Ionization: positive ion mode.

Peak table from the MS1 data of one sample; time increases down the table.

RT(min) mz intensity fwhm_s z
14.62 270.095 1.3e1 7 -
14.62 522.488 1.0e1 5 -
14.62 632.608 9.1e0 5 -
14.65 624.614 7.7e0 4 -
14.65 367.636 7.4e0 4 -
14.65 660.629 5.1e0 4 -
14.66 566.579 1.2e1 5 -
14.66 408.373 5.1e0 4 -
14.67 101.510 1.3e1 5 -
14.67 554.583 6.1e0 5 -
14.69 592.588 9.1e0 5 -
14.69 495.474 7.1e0 3 -
14.69 574.550 6.1e0 4 -
14.70 182.966 3.8e1 7 -
14.70 145.958 2.5e1 5 -
14.70 117.961 1.0e1 10 -
14.70 640.175 6.1e0 4 -
14.70 606.583 6.1e0 5 -
14.70 544.483 4.4e0 4 -
14.71 313.278 3.6e1 13 -
14.71 467.276 1.5e1 2 -
14.71 111.791 5.9e0 4 -
14.71 223.989 2.5e1 8 -
14.71 110.021 1.5e1 17 -
14.71 114.016 9.7e0 6 -
14.71 506.488 9.1e0 4 -
14.71 128.957 5.1e0 5 -
14.72 284.919 2.8e1 3 -
14.72 102.129 1.3e1 15 -
14.72 616.596 1.1e1 3 -
14.73 142.994 2.2e1 6 -
14.73 158.962 1.9e1 5 -
14.73 144.988 1.6e1 11 -
14.74 223.994 2.7e1 6 -
14.74 606.607 1.2e1 4 -
14.74 582.602 9.1e0 3 -
14.75 286.911 1.3e1 4 -
14.75 594.590 1.2e1 4 -
14.75 543.224 6.1e0 3 -
14.76 245.882 2.9e1 3 -
14.76 505.265 1.9e1 7 -
14.76 715.194 8.1e0 2 -
14.77 182.964 3.3e1 4 -
14.77 244.891 1.7e1 7 -
14.77 494.480 1.4e1 3 -
14.77 618.588 1.2e1 6 -
14.77 125.970 7.8e0 7 -
14.77 546.496 6.1e0 4 -
14.77 541.559 5.1e0 3 -
14.79 101.072 2.4e1 15 -
14.79 667.711 4.1e0 5 -
14.80 539.201 2.4e1 8 -
14.80 636.649 1.5e1 6 -
14.80 496.504 1.2e1 6 -
14.80 604.602 1.1e1 5 -
14.80 576.550 1.0e1 5 -
14.81 311.271 2.1e1 6 -
14.81 520.491 1.6e1 10 -
14.81 138.972 1.5e1 4 -
14.81 538.526 1.3e1 5 -
14.82 290.610 5.1e0 4 -
14.82 508.493 1.4e1 4 -
14.82 644.617 9.1e0 6 -
14.83 282.286 2.3e1 3 -
14.83 534.502 1.4e1 4 -
14.83 561.525 1.1e1 6 -
14.84 506.471 1.7e1 8 -
14.84 117.962 1.0e1 3 -
14.85 114.016 1.3e1 4 -
14.85 632.620 1.1e1 3 -
14.85 147.955 6.1e0 4 -
14.86 101.015 1.2e1 7 -
14.87 536.525 1.7e1 8 -
14.87 620.632 1.4e1 4 -
14.87 589.542 7.1e0 3 -
14.87 113.520 6.1e0 5 -
14.87 165.991 2.3e1 6 -
14.87 522.491 1.1e1 8 -
14.87 102.510 7.1e0 5 -
14.88 465.271 3.2e1 3 -
14.88 138.981 1.7e1 4 -
14.88 158.958 1.1e1 5 -
14.88 185.120 4.1e0 4 -
14.89 146.982 1.2e1 4 -
14.89 113.967 1.0e1 10 -
14.90 633.621 1.4e1 3 -
14.92 128.952 4.1e0 3 -
14.93 223.991 3.2e1 10 -
14.93 101.509 1.9e1 6 -
14.93 482.483 1.2e1 4 -
14.93 715.196 9.9e0 4 -
14.93 612.580 7.0e0 6 -
14.93 256.920 1.6e1 5 -
14.93 311.262 1.2e1 3 -
14.93 448.371 4.1e0 5 -
14.94 539.194 2.4e1 4 -
14.95 103.958 8.1e0 3 -
14.96 592.586 1.6e1 3 -
14.96 512.517 1.4e1 4 -
14.97 286.915 2.2e1 4 -
14.97 526.534 1.9e1 4 -
14.97 156.996 1.4e1 7 -
14.97 639.649 1.0e1 6 -
14.98 245.882 3.2e1 3 -
14.98 241.894 2.5e1 8 -
14.98 146.976 2.5e1 3 -
14.98 550.527 1.9e1 4 -
14.98 524.526 1.9e1 5 -
14.98 606.603 1.7e1 5 -
14.98 138.978 2.2e1 7 -
14.98 183.960 7.1e0 5 -
14.99 149.027 9.1e0 5 -
14.99 490.438 8.1e0 7 -
15.01 564.560 1.8e1 3 -
15.01 282.281 1.5e1 7 -
15.01 182.200 1.1e1 5 -
15.01 587.545 7.1e0 6 -
15.01 170.093 6.1e0 7 -
15.02 546.515 1.3e1 3 -
15.02 124.092 6.1e0 5 -
15.03 114.015 1.7e1 6 -
15.03 113.964 1.5e1 4 -
15.03 532.494 1.3e1 5 -
15.03 356.841 8.1e0 4 -
15.04 534.504 2.4e1 4 -
15.04 506.490 1.4e1 5 -
15.04 715.213 1.0e1 5 -
15.04 124.964 8.1e0 6 -
15.04 538.538 2.4e1 3 -
15.04 552.549 1.7e1 4 -
15.04 774.485 6.1e0 4 -
15.05 110.020 3.0e1 10 -
15.05 103.959 1.2e1 6 -
15.05 258.906 1.2e1 4 -
15.05 109.517 7.1e0 6 -
15.06 158.971 1.4e1 6 -
15.06 649.644 1.4e1 4 -
15.06 543.214 6.1e0 5 -
15.07 578.568 2.5e1 9 -
15.08 156.992 2.1e1 6 -
15.08 617.579 1.2e1 5 -
15.09 466.255 9.1e0 4 -
15.09 165.995 3.7e1 18 -
15.09 138.983 2.9e1 8 -
15.09 618.602 1.3e1 4 -
15.09 664.686 1.1e1 3 -
15.09 105.958 5.1e0 5 -
15.10 548.522 2.5e1 7 -
15.10 523.514 1.1e1 4 -
15.10 581.599 9.1e0 3 -
15.10 354.939 7.1e0 4 -
15.11 286.909 2.6e1 6 -
15.11 534.512 2.4e1 9 -
15.11 927.246 1.4e1 4 -
15.11 157.086 1.0e1 5 -
15.11 207.021 9.6e0 7 -
15.12 101.011 3.4e1 38 -
15.12 453.794 2.8e1 8 -
15.12 114.018 2.6e1 16 -
15.12 550.544 2.5e1 3 -
15.12 496.483 1.8e1 5 -
15.12 596.613 1.5e1 3 -
15.12 167.988 1.4e1 7 -
15.12 561.517 6.9e0 6 -
15.12 153.137 4.1e0 3 -
15.13 574.550 1.5e1 8 -
15.13 178.997 1.3e1 3 -
15.13 665.677 1.0e1 6 -
15.13 100.083 7.1e0 6 -
15.14 100.962 2.4e1 11 -
15.14 149.027 1.2e1 3 -
15.14 103.956 1.2e1 4 -
15.14 638.656 2.0e1 6 -
15.15 117.963 2.4e1 11 -
15.15 574.531 1.6e1 5 -
15.16 453.786 3.0e1 4 -
15.16 111.279 1.3e1 4 -
15.17 594.594 1.9e1 4 -
15.17 480.441 1.6e1 4 -
15.17 664.685 1.4e1 5 -
15.17 692.688 1.1e1 5 -
15.17 247.883 1.0e1 6 -
15.18 636.638 2.1e1 5 -
15.19 580.584 2.5e1 10 -
15.19 610.636 1.9e1 5 -
15.19 482.486 1.4e1 5 -
15.19 715.217 1.4e1 4 -
15.19 111.914 8.1e0 4 -
15.19 714.684 7.1e0 3 -
15.20 524.527 2.9e1 11 -
15.20 518.483 1.4e1 3 -
15.20 137.963 1.3e1 7 -
15.20 570.478 1.2e1 5 -
15.20 551.557 1.5e1 8 -
15.20 659.632 9.1e0 4 -
15.20 112.454 6.0e0 5 -
15.21 313.282 2.6e1 8 -
15.21 110.018 2.5e1 7 -
15.21 564.558 2.4e1 5 -
15.21 313.911 2.0e1 7 -
15.21 579.568 1.7e1 7 -
15.21 156.993 1.6e1 9 -
15.21 588.552 1.6e1 5 -
15.21 647.603 1.1e1 4 -
15.21 440.426 6.1e0 6 -
15.22 546.508 2.1e1 9 -
15.23 507.269 3.4e1 10 -
15.23 526.541 1.9e1 3 -
15.23 101.964 1.2e1 5 -
15.24 338.349 2.9e1 4 -
15.24 256.923 2.6e1 3 -
15.24 532.488 1.7e1 9 -
15.24 140.960 1.2e1 4 -
15.24 131.538 1.0e1 8 -
15.24 708.668 7.1e0 5 -
15.25 628.559 1.3e1 3 -
15.25 102.087 8.3e0 4 -
15.25 578.571 2.5e1 5 -
15.25 158.964 1.3e1 7 -
15.25 602.577 1.3e1 6 -
15.25 125.969 9.1e0 6 -
15.25 111.592 7.3e0 4 -
15.25 240.884 6.1e0 5 -
15.26 285.909 1.3e1 3 -
15.26 639.167 1.1e1 2 -
15.27 313.272 2.5e1 7 -
15.27 554.561 2.2e1 11 -
15.27 110.020 2.1e1 17 -
15.27 595.611 1.4e1 5 -
15.27 617.591 1.2e1 5 -
15.27 716.215 1.1e1 6 -
15.27 471.346 9.1e0 5 -
15.27 451.796 8.1e0 5 -
15.28 548.524 2.9e1 7 -
15.28 622.625 2.0e1 5 -
15.28 632.619 2.0e1 6 -
15.28 188.973 7.6e0 5 -
15.28 382.319 6.1e0 6 -
15.29 138.981 3.6e1 14 -
15.29 146.983 3.2e1 9 -
15.29 580.597 2.3e1 9 -
15.29 241.886 2.0e1 7 -
15.29 638.652 1.6e1 5 -
15.29 644.620 1.4e1 5 -
15.29 656.623 1.1e1 3 -
15.29 686.666 1.0e1 5 -
15.30 244.891 1.9e1 6 -
15.30 141.957 1.8e1 5 -
15.30 100.961 1.8e1 5 -
15.30 103.961 1.7e1 4 -
15.30 587.560 1.2e1 4 -
15.31 101.510 3.9e1 32 -
15.31 927.255 1.6e1 3 -
15.31 494.816 1.5e1 4 -
15.31 603.557 1.2e1 4 -
15.31 510.517 3.0e1 4 -
15.31 610.636 2.3e1 6 -
15.31 660.645 1.5e1 4 -
15.31 149.030 1.0e1 4 -
15.31 619.447 6.1e0 5 -
15.32 142.993 3.6e1 12 -
15.32 286.912 2.1e1 9 -
15.32 692.720 1.4e1 4 -
15.32 109.519 8.1e0 3 -
15.33 564.560 2.9e1 9 -
15.33 576.553 2.5e1 12 -
15.33 100.964 2.3e1 3 -
15.33 628.607 1.6e1 3 -
15.33 716.705 1.1e1 3 -
15.34 592.581 2.6e1 8 -
15.34 551.543 1.6e1 6 -
15.34 665.678 1.1e1 5 -
15.34 111.634 8.1e0 4 -
15.34 637.297 8.1e0 6 -
15.35 510.501 2.6e1 4 -
15.35 114.018 2.3e1 11 -
15.35 672.629 1.4e1 4 -
15.35 224.991 9.1e0 5 -
15.35 102.009 7.1e0 7 -
15.36 636.657 2.3e1 6 -
15.36 487.349 6.1e0 4 -
15.36 692.640 3.1e1 2 -
15.36 673.623 7.1e0 6 -
15.37 536.518 3.4e1 5 -
15.37 578.563 3.1e1 5 -
15.37 532.504 1.7e1 6 -
15.37 156.992 1.4e1 5 -
15.37 484.486 1.3e1 8 -
15.37 563.547 1.3e1 7 -
15.38 594.597 2.9e1 5 -
15.38 548.530 2.7e1 4 -
15.38 526.550 2.3e1 3 -
15.38 602.573 2.1e1 5 -
15.38 313.910 1.9e1 5 -
15.38 480.458 1.5e1 8 -
15.38 285.919 1.2e1 6 -
15.38 569.564 1.0e1 3 -
15.38 406.358 8.1e0 5 -
15.39 590.565 3.0e1 4 -
15.39 453.788 2.8e1 9 -
15.39 634.627 2.5e1 5 -
15.39 647.625 1.8e1 7 -
15.39 246.879 1.2e1 3 -
15.39 698.645 9.1e0 5 -
15.39 500.515 7.1e0 4 -
15.40 622.627 1.9e1 4 -
15.40 100.960 1.6e1 4 -
15.40 183.969 1.3e1 5 -
15.40 113.517 8.1e0 5 -
15.41 102.127 1.7e1 7 -
15.41 591.576 1.6e1 7 -
15.42 648.632 2.9e1 8 -
15.42 553.554 2.2e1 12 -
15.42 537.521 2.1e1 8 -
15.42 574.543 2.0e1 11 -
15.42 534.505 1.9e1 3 -
15.42 688.672 1.4e1 4 -
15.42 124.968 1.4e1 4 -
15.42 570.497 1.1e1 4 -
15.43 576.551 3.1e1 5 -
15.43 565.556 2.7e1 5 -
15.43 636.639 2.6e1 6 -
15.43 540.549 2.4e1 8 -
15.43 596.605 2.1e1 5 -
15.43 672.646 1.4e1 7 -
15.43 617.587 9.9e0 4 -
15.43 675.656 9.1e0 4 -
15.44 548.515 2.4e1 5 -
15.44 646.617 2.2e1 6 -
15.44 559.520 1.1e1 4 -
15.44 664.493 7.1e0 4 -
15.45 338.349 3.2e1 4 -
15.45 165.992 3.1e1 14 -
15.45 508.492 2.8e1 6 1
15.45 496.499 2.2e1 4 -
15.45 100.965 1.4e1 6 -
15.45 102.084 1.3e1 8 -
15.46 582.598 2.3e1 2 -
15.46 494.474 1.9e1 8 -
15.46 286.905 1.9e1 6 -
15.46 102.011 6.1e0 4 -
15.47 678.686 1.9e1 11 -
15.47 103.958 1.7e1 9 -
15.47 600.555 1.4e1 6 -
15.47 105.957 9.1e0 13 -
15.47 578.576 3.8e1 7 -
15.47 245.886 3.7e1 7 -
15.47 608.618 2.8e1 7 -
15.47 138.980 2.7e1 11 -
15.47 287.918 9.1e0 3 -
15.48 635.624 2.0e1 3 -
15.48 633.628 1.3e1 4 -
15.48 101.964 1.3e1 5 -
15.48 224.992 1.0e1 5 -
15.49 604.585 2.8e1 14 -
15.49 562.537 2.6e1 6 -
15.49 652.666 2.4e1 7 -
15.50 605.591 2.0e1 8 -
15.50 167.988 1.3e1 13 -
15.51 592.591 3.3e1 8 -
15.51 550.540 3.1e1 16 -
15.51 241.896 1.9e1 5 -
15.51 313.909 1.1e1 4 -
15.51 710.666 8.1e0 6 -
15.52 650.661 2.2e1 4 1
15.52 698.662 1.8e1 5 -
15.52 117.960 1.3e1 7 -
15.53 146.981 2.3e1 5 -
15.53 539.535 1.4e1 3 -
15.53 102.507 1.3e1 8 -
15.53 182.195 1.2e1 4 -
15.53 572.532 1.1e1 4 -
15.53 634.631 2.2e1 4 -
15.53 702.682 1.0e1 4 -
15.53 102.511 1.0e1 6 -
15.53 745.709 6.3e0 4 -
15.54 664.660 2.0e1 6 -
15.54 560.518 2.0e1 4 -
15.54 712.667 9.1e0 4 -
15.54 731.684 8.1e0 3 -
15.55 674.674 2.7e1 5 -
15.55 621.626 2.3e1 3 -
15.55 628.575 2.0e1 4 -
15.55 715.187 1.3e1 5 -
15.55 493.453 1.0e1 2 -
15.55 714.708 9.1e0 4 -
15.56 616.577 2.7e1 9 -
15.56 546.518 1.7e1 7 -
15.56 615.570 1.5e1 3 -
15.56 717.597 7.1e0 5 -
15.57 142.995 2.5e1 9 -
15.57 506.467 1.6e1 5 -
15.57 672.628 1.5e1 5 -
15.57 613.536 1.2e1 4 -
15.57 136.019 9.4e0 6 -
15.58 592.584 3.8e1 7 -
15.58 339.351 3.7e1 5 -
15.58 618.607 3.6e1 6 -
15.58 566.578 3.4e1 6 -
15.58 646.641 2.2e1 6 -
